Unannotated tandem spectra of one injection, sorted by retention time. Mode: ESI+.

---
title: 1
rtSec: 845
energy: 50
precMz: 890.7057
mz: [405.2234,412.2181,553.3135,654.3567,767.4445,768.4471,772.4293,813.4272,850.4728,866.4996]
rel_int: [393,355,507,1000,639,331,429,416,328,437]

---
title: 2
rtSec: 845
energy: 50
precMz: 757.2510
mz: [553.3113]
rel_int: [1000]

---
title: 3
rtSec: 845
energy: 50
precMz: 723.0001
mz: [86.0962,110.0716,120.0807,430.4117]
rel_int: [505,1000,562,339]

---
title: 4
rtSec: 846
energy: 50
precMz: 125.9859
mz: [66.2954,76.8748,86.7242,93.3144,108.0444]
rel_int: [581,639,639,544,1000]

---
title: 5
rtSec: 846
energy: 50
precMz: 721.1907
mz: [721.1955,807.1416,1997.2598,2117.7229,2894.5959,2933.5718]
rel_int: [1000,646,680,619,632,768]

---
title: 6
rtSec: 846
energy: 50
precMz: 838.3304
mz: [110.0710,194.2184,375.1874]
rel_int: [1000,546,725]

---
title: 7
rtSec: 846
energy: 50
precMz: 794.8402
mz: [84.0811,110.0709,188.9320,211.2127,245.1398,288.8286,410.4468]
rel_int: [962,964,1000,867,962,931,891]

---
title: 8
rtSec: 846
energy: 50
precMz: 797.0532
mz: [538.2236,553.3152,654.3624,655.3568,747.5549,767.4420]
rel_int: [496,622,1000,413,396,900]

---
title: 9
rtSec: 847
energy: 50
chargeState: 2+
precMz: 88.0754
mz: [41.1563,43.0179,46.8304,70.0651,74.1107,80.8147,88.0756,104.1216,163.9415]
rel_int: [84,226,94,519,72,80,1000,93,83]

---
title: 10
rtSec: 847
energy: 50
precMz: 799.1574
mz: [767.4619]
rel_int: [1000]

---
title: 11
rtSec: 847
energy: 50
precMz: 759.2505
mz: [464.0798,759.2545]
rel_int: [637,1000]

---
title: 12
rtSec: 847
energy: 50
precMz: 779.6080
mz: [409.1530,673.2212]
rel_int: [916,1000]

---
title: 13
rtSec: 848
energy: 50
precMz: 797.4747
mz: [426.2279,654.3612,767.4475]
rel_int: [368,1000,651]

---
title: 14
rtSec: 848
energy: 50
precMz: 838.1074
mz: [110.0712,141.8132,188.1529,207.1494]
rel_int: [1000,512,533,471]

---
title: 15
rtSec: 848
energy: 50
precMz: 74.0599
mz: [46.0650,74.0601]
rel_int: [1000,85]

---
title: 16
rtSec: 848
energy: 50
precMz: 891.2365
mz: [400.1666,524.2475,654.3629,655.3572,760.4111,767.4397,768.4315,772.9305,866.4958,883.7015]
rel_int: [483,386,1000,533,416,733,477,483,469,427]

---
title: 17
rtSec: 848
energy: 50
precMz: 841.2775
mz: [400.1616,405.2209,467.1856,546.2599,654.3641,665.3503,767.4431,768.4474,772.4274,813.4160]
rel_int: [415,421,398,426,1000,364,813,423,412,466]

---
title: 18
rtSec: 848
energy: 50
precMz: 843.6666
mz: [409.9861,654.3536,767.4455]
rel_int: [871,1000,960]

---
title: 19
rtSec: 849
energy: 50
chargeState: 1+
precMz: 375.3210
mz: [62.9462,66.9361,124.8936,133.9069,184.8622,226.2060,311.2857,326.6958,333.8857,343.0982]
rel_int: [1000,902,883,901,824,833,828,846,845,893]

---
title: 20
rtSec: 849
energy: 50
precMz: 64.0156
mz: [44.7646,50.2322]
rel_int: [1000,969]

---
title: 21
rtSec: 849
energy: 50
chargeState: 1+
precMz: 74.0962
mz: [46.0651,74.0964]
rel_int: [109,1000]

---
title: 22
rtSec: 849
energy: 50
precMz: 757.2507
mz: [487.8323,553.3214]
rel_int: [1000,989]

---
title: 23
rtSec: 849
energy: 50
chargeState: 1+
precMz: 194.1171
mz: [58.0652,107.0493,109.1175,135.0438,194.1168]
rel_int: [179,221,84,1000,512]

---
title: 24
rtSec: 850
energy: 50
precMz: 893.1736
mz: [767.4409]
rel_int: [1000]

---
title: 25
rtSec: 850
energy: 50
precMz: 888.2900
mz: [110.0714,235.0244,367.1686,429.4041,779.7403]
rel_int: [1000,445,417,437,457]

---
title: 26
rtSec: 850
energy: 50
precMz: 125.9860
mz: [84.9597,90.0538,108.0444]
rel_int: [1000,465,701]

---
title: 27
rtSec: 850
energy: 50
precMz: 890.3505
mz: [553.3087,634.3572,637.3318,654.3607,655.3555,737.3934,767.4482,768.4398,863.4523,866.5027]
rel_int: [548,428,338,761,505,434,1000,419,351,396]

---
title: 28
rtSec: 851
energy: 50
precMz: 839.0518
mz: [90.0504,95.9515,95.9592,110.0718,401.2816,602.4067]
rel_int: [308,299,292,1000,331,296]

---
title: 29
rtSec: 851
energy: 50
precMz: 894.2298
mz: [971.8464,1195.3766]
rel_int: [920,1000]

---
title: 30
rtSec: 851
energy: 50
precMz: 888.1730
mz: [132.0396,157.4180,228.4310,532.3623]
rel_int: [839,830,1000,889]

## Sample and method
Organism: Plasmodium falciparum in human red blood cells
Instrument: Thermo Orbitrap Exploris 240
Health: infected
Time: 8 h
Treatment: vehicle (DMSO)
Material: red blood cells
Strain: PfD7-GFP
Sample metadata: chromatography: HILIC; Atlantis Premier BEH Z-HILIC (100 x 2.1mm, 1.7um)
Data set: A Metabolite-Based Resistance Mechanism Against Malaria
